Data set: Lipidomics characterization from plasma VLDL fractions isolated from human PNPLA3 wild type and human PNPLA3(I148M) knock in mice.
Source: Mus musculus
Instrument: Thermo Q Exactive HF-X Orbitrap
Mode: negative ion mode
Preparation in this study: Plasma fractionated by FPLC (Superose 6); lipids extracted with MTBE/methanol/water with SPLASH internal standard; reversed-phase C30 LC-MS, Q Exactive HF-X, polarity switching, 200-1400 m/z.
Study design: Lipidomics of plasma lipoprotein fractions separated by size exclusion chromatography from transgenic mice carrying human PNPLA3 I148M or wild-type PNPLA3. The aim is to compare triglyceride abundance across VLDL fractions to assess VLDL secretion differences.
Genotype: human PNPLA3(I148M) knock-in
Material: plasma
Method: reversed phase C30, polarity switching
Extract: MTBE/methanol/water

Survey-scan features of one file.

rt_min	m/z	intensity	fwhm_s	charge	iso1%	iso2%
22.80	333.938	2.5e5	5	-	-	-
22.80	355.087	2.4e5	7	-	-	-
22.80	346.997	2.4e5	6	-	-	-
22.81	289.116	1.9e6	186	-	-	-
22.81	229.094	1.8e6	170	1	12	-
22.81	729.617	1.7e6	11	1	54	18
22.81	353.955	4.8e5	6	-	-	-
22.81	272.051	3.2e5	9	-	-	-
22.81	399.960	2.8e5	5	-	-	-
22.81	237.076	2.6e5	9	-	-	-
22.81	649.651	2.4e5	8	-	-	-
22.81	510.882	2.4e5	7	-	-	-
22.82	243.110	4.2e6	32	1	10	-
22.82	745.612	2.4e6	19	-	-	-
22.82	383.080	1.2e6	20	1	14	-
22.82	725.643	5.1e5	81	1	52	-
22.82	372.114	3.6e5	14	-	-	-
22.82	747.618	3.0e5	18	-	-	-
22.82	735.582	2.7e5	28	-	-	-
22.84	280.940	2.0e6	12	-	-	-
22.84	248.988	1.7e6	332	-	-	-
22.84	249.048	9.1e5	7	-	-	-
22.84	248.997	3.0e5	96	-	-	-
22.84	709.647	2.5e5	14	-	-	-
22.85	248.903	9.9e5	17	-	-	-
22.85	527.467	8.9e5	224	-	-	-
22.85	293.176	5.6e5	255	-	-	-
22.85	583.530	5.4e5	222	1	44	-
22.85	248.940	3.4e5	7	-	-	-
22.90	426.968	3.9e6	146	1	9	-
22.91	543.027	2.8e5	88	-	-	-
23.00	248.945	3.3e5	5	-	-	-
23.16	248.949	2.4e5	25	-	-	-
23.17	262.075	2.4e5	4	-	-	-
23.25	797.603	2.6e5	121	-	-	-
23.28	248.941	3.7e5	5	-	-	-
23.35	249.045	8.9e5	88	-	-	-
23.38	249.006	3.4e5	12	-	-	-
23.56	249.042	6.5e5	11	-	-	-
23.62	248.968	2.8e6	4	-	-	-
23.62	248.941	3.8e5	6	-	-	-
23.65	513.451	2.5e5	199	-	-	-
23.66	249.002	3.0e5	9	-	-	-
23.66	262.075	2.7e5	31	-	-	-
23.71	248.897	6.4e5	34	-	-	-
23.73	249.048	8.2e5	16	-	-	-
23.73	230.047	7.2e5	153	-	-	-
23.78	249.006	3.7e5	9	-	-	-
23.85	248.945	3.3e5	11	-	-	-
23.87	248.901	9.1e5	100	-	-	-
23.94	249.002	4.4e5	8	-	-	-
23.94	248.941	4.2e5	9	-	-	-
24.01	813.599	3.3e5	145	-	-	-
24.07	249.007	3.5e5	11	-	-	-
24.13	248.968	2.9e6	17	-	-	-
24.25	249.002	4.0e5	9	-	-	-
24.25	248.943	3.9e5	15	-	-	-
24.35	500.439	2.8e5	180	-	-	-
24.36	248.953	3.7e5	6	-	-	-
24.38	249.042	7.4e5	12	-	-	-
24.39	248.949	2.8e5	20	-	-	-
24.51	222.969	3.3e5	196	-	-	-
24.55	248.997	3.1e5	90	-	-	-
24.60	248.905	6.5e5	7	-	-	-
24.60	248.943	3.6e5	20	-	-	-
24.61	249.046	9.7e5	48	-	-	-
24.61	248.949	2.5e5	21	-	-	-
24.63	248.898	8.0e5	16	-	-	-
24.63	249.002	3.2e5	7	-	-	-
24.64	249.050	6.4e5	5	-	-	-
24.72	249.006	3.8e5	9	-	-	-
24.94	248.905	7.5e5	24	-	-	-
24.95	249.042	8.5e5	10	-	-	-
24.95	249.008	3.0e5	19	-	-	-
25.08	248.993	4.5e5	50	-	-	-
25.08	249.002	4.0e5	10	-	-	-
25.13	555.498	7.0e5	234	-	-	-
25.16	229.044	9.0e6	155	-	-	-
25.16	248.942	3.6e5	17	-	-	-
25.16	230.986	2.7e5	153	-	-	-
25.17	262.075	2.4e5	9	-	-	-
25.26	248.944	2.7e5	10	-	-	-
25.30	251.092	5.3e5	8	-	-	-
25.30	249.049	5.2e5	12	-	-	-
25.32	299.098	6.3e5	7	1	10	-
25.32	343.124	3.2e5	15	-	-	-
25.33	201.099	4.0e5	25	-	-	-
25.33	231.110	3.5e5	7	-	-	-
25.35	329.108	8.9e6	8	1	10	2
25.35	215.115	4.4e6	7	1	8	-
25.35	261.121	3.1e6	7	1	10	-
25.35	427.156	8.4e5	7	1	17	-
25.35	367.135	5.3e5	12	-	-	-
25.35	588.898	4.8e5	6	-	-	-
25.35	313.163	4.7e5	7	-	-	-
25.35	375.164	3.7e5	6	-	-	-
25.35	656.886	3.2e5	5	-	-	-
25.35	299.148	2.7e5	8	-	-	-
25.36	316.948	2.4e6	6	1	8	-
25.36	452.923	9.8e5	6	-	-	-
25.36	359.169	4.7e5	7	-	-	-
25.36	443.151	3.0e5	11	-	-	-
25.36	331.973	2.9e5	7	-	-	-
25.36	415.157	2.7e5	8	-	-	-
25.36	248.993	2.6e5	18	-	-	-
25.36	332.922	2.4e5	4	-	-	-
25.36	411.161	2.4e5	5	-	-	-
25.37	457.167	7.3e5	6	1	16	-
25.37	343.174	7.0e5	5	1	16	-
25.37	310.931	5.6e5	7	-	-	-
25.37	389.180	5.5e5	6	-	-	-
25.37	362.941	5.0e5	5	-	-	-
25.37	227.028	4.5e5	7	-	-	-
25.37	362.876	4.4e5	11	1	33	-
25.37	371.901	3.4e5	8	-	-	-
25.37	378.919	3.3e5	7	-	-	-
25.37	386.130	3.2e5	7	-	-	-
25.39	226.966	1.1e6	8	1	13	-
25.39	242.944	8.5e5	8	-	-	-
25.39	294.954	6.7e5	7	1	11	15
25.39	446.906	2.8e5	6	-	-	-
25.40	299.919	7.4e5	4	-	-	-
25.40	254.991	4.4e5	9	-	-	-
25.40	248.898	4.3e5	12	-	-	-
25.40	367.907	3.3e5	6	-	-	-
25.40	390.871	2.8e5	9	-	-	-
25.42	235.926	1.1e7	4	1	5	1
25.42	231.932	4.6e6	4	-	-	-
25.42	225.897	1.2e6	4	-	-	-
25.42	352.854	8.1e5	4	-	-	-
25.42	233.931	6.9e5	4	-	-	-
25.42	303.914	6.3e5	6	-	-	-
25.42	215.868	5.6e5	3	-	-	-
25.42	232.931	5.0e5	4	-	-	-
25.42	239.949	4.6e5	4	-	-	-
25.42	348.859	4.5e5	4	-	-	-
25.42	227.894	3.9e5	6	-	-	-
25.42	317.966	3.9e5	5	-	-	-
25.42	217.865	3.8e5	4	-	-	-
25.42	207.931	3.6e5	4	-	-	-
25.42	222.878	3.5e5	3	-	-	-
25.42	247.983	3.3e5	4	-	-	-
25.42	250.981	2.9e5	6	-	-	-
25.42	229.937	2.5e5	4	-	-	-
25.45	539.788	4.3e5	4	-	-	-
25.46	257.939	4.1e5	16	-	-	-
25.49	471.943	4.5e5	6	-	-	-
25.49	248.905	2.7e5	12	-	-	-
25.54	352.854	3.4e5	4	-	-	-
25.61	249.042	2.7e5	5	-	-	-
25.67	304.914	4.4e5	27	-	-	-
25.81	225.897	6.3e5	4	-	-	-
25.81	249.049	2.6e5	8	-	-	-
25.81	215.868	2.6e5	5	-	-	-
26.02	248.900	2.9e5	12	-	-	-
26.11	231.932	2.4e6	4	-	-	-
26.11	225.897	4.7e5	5	-	-	-
26.11	207.931	4.1e5	4	-	-	-
26.11	390.871	2.6e5	5	-	-	-
26.11	232.931	2.4e5	4	-	-	-
26.13	249.044	2.8e5	19	-	-	-
26.19	249.048	2.4e5	16	-	-	-
26.25	235.926	8.8e6	3	1	4	-
26.25	231.932	4.1e6	3	-	-	-
26.25	225.897	1.3e6	4	-	-	-
26.25	207.931	7.7e5	3	-	-	-
26.25	303.914	6.6e5	5	-	-	-
26.25	233.931	6.5e5	3	-	-	-
26.25	232.931	4.7e5	3	-	-	-
26.25	390.871	3.6e5	4	-	-	-
26.32	248.902	2.7e5	12	-	-	-
26.40	249.046	2.8e5	24	-	-	-
26.48	352.854	3.2e5	5	-	-	-
26.51	248.904	2.6e5	8	-	-	-
26.77	235.926	8.4e6	4	1	4	-
26.77	231.932	2.9e6	4	1	9	19
26.77	352.854	1.2e6	4	-	-	-
26.77	225.897	1.2e6	6	-	-	-
26.77	207.931	7.5e5	4	-	-	-
26.77	469.781	6.6e5	4	-	-	-
26.77	303.914	5.0e5	6	-	-	-
26.77	511.793	3.5e5	5	-	-	-
26.77	390.871	3.2e5	5	-	-	-
26.77	212.882	3.1e5	4	-	-	-
26.83	215.868	3.7e5	5	-	-	-
26.83	390.871	3.3e5	4	-	-	-
26.84	346.872	9.6e6	4	1	2	76
26.84	231.932	2.3e6	5	-	-	-
26.84	350.867	1.4e6	4	-	-	-
26.84	560.876	1.4e6	4	-	-	-
26.84	257.939	9.0e5	4	-	-	-
26.84	426.968	6.0e5	4	-	-	-
26.84	562.874	5.8e5	4	-	-	-
26.84	248.985	5.7e5	15	-	-	-
26.84	248.902	4.5e5	24	-	-	-
26.84	210.884	3.7e5	9	-	-	-
26.84	248.958	3.4e5	11	-	-	-
26.84	259.936	3.1e5	4	-	-	-
26.84	249.049	3.0e5	7	-	-	-
26.94	231.932	2.6e6	4	-	-	-
26.94	212.911	1.5e6	4	-	-	-
26.94	352.854	1.4e6	8	-	-	-
26.94	232.931	2.4e5	4	-	-	-
27.04	248.968	7.6e5	7	-	-	-
27.23	248.898	2.5e5	6	-	-	-
27.31	248.904	2.5e5	8	-	-	-
27.51	248.898	2.5e5	19	-	-	-
27.67	248.901	3.3e5	30	-	-	-
27.81	249.042	2.4e5	23	-	-	-
27.85	249.049	3.3e5	25	-	-	-
27.91	248.904	3.2e5	7	-	-	-
27.96	352.854	4.5e5	6	-	-	-
27.97	235.926	7.4e6	5	1	4	2
27.97	231.932	3.2e6	4	-	-	-
27.97	215.868	9.3e5	5	-	-	-
27.97	390.871	8.4e5	5	-	-	-
27.97	207.836	8.1e5	5	-	-	-
27.97	312.919	7.7e5	3	-	-	-
27.97	207.931	6.9e5	4	-	-	-
27.97	225.897	6.0e5	5	-	-	-
27.97	217.865	5.5e5	5	-	-	-
27.97	280.940	5.2e5	5	-	-	-
27.97	233.931	4.9e5	5	-	-	-
27.97	249.045	3.8e5	15	-	-	-
27.97	362.876	3.1e5	5	-	-	-
27.97	232.931	3.0e5	5	-	-	-
27.97	299.919	2.9e5	5	-	-	-
27.99	426.968	2.8e5	7	-	-	-
28.02	248.985	5.1e5	54	-	-	-
28.02	248.898	3.7e5	20	-	-	-
28.06	248.902	3.9e5	6	-	-	-
28.13	249.049	2.7e5	8	-	-	-
28.23	249.041	3.0e5	4	-	-	-
28.24	248.903	3.9e5	16	-	-	-
28.44	235.926	1.0e7	4	1	4	2
28.44	231.932	1.9e6	4	-	-	-
28.44	207.931	8.5e5	4	-	-	-
28.44	233.931	7.6e5	4	-	-	-
28.44	209.927	3.4e5	6	-	-	-
28.44	303.914	3.2e5	5	-	-	-
28.50	249.043	3.9e5	7	-	-	-
28.61	248.985	4.6e5	5	-	-	-
28.64	249.043	3.3e5	5	-	-	-
28.66	248.899	4.0e5	16	-	-	-
28.73	235.926	6.1e6	4	1	4	-
28.73	231.932	7.7e5	7	-	-	-
28.73	225.897	6.7e5	8	-	-	-
28.73	207.931	5.5e5	4	-	-	-
28.73	233.931	4.2e5	4	-	-	-
28.73	248.898	3.8e5	5	-	-	-
28.78	248.905	2.4e5	10	-	-	-
28.79	249.045	4.3e5	10	-	-	-
28.85	248.985	5.9e5	7	-	-	-
28.95	249.042	3.4e5	10	-	-	-
